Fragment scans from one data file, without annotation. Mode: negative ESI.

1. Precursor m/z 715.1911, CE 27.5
273.0439	100
193.0868	58
178.0635	57
163.0401	52
79.9573	32
274.0478	8
135.0453	8
262.9862	4
272.2791	4
179.0667	4
222.0175	4
595.4219	4
233.0353	4
94.1249	3
422.8363	3
89.0359	3

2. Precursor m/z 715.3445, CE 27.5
319.1660	100
129.1034	32
164.0716	27
171.1139	23
233.1657	16
147.0452	11
320.1693	9
154.0873	5
91.0552	4
58.0298	3
72.0090	2
153.1027	2
112.0768	1
162.0323	1
234.1686	1
82.0661	1
118.0660	1
165.0748	1
177.0553	1
277.1554	1
172.1170	1
191.0553	1

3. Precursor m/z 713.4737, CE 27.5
713.4733	100
677.4940	3
678.5033	1
59.0137	1
207.2129	1
216.1210	1
276.9943	1
333.2102	1
356.2107	1

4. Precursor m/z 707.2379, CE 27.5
231.1026	100
311.0594	80
187.1128	71
132.0581	25
164.0479	22
96.9602	14
232.1059	7
312.0626	7
191.0560	7
59.0138	5
188.1164	4
79.9575	4
689.3369	4
71.0139	3
119.0502	3
225.1133	2
85.0296	2
173.0448	2
133.0615	2
201.1122	2
209.1180	1
89.0239	1
116.9287	1
135.0455	1
176.0474	1
531.2810	1
93.0346	1
99.0085	1

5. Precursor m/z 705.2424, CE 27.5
273.0438	100
178.0635	51
193.0869	47
163.0400	43
79.9574	26
274.0476	7
96.9602	5
135.0452	5
164.0432	2
179.0672	2
194.0903	2
191.0558	2
59.0137	1
113.0245	1
71.0135	1
349.0671	1
312.1237	1
368.8296	1
57.0149	1
58.9568	1
84.9203	1
136.1096	1
179.9550	1
399.6843	1
450.8838	1

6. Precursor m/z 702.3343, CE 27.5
61.9883	100

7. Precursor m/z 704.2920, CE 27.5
61.9883	100

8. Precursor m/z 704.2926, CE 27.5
61.9883	100

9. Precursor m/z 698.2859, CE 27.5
61.9883	100

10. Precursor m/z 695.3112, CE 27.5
59.0138	100
695.3055	42
78.9590	19
152.9958	6
185.1185	6
441.1568	4
61.9882	4
677.3658	2
80.9649	2
255.2325	2
95.0555	2
455.2717	2
87.9156	2
141.0452	2
247.2651	2
353.7304	2

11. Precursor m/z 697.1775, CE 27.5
59.0138	100
61.9882	5
317.2116	5
303.1942	2
171.1031	2
289.1821	2
469.0538	2
653.3212	2
121.0296	2
71.0138	1
125.0246	1
169.0146	1
191.0568	1
209.0462	1
469.5537	1
101.0247	1

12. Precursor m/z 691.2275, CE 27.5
273.0437	100
178.0634	53
193.0869	46
163.0400	41
79.9573	25
191.0560	8
274.0474	7
135.0451	5
120.9965	3
96.9600	2
179.0669	2
164.0432	2
194.0911	2
275.0391	2
572.4259	2
654.0762	2
203.9566	1

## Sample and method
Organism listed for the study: Helianthus annuus
Acquired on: Q Exactive
Project: Reference metabolome of Helianthus annuus, several tissues, redundant spectra removed
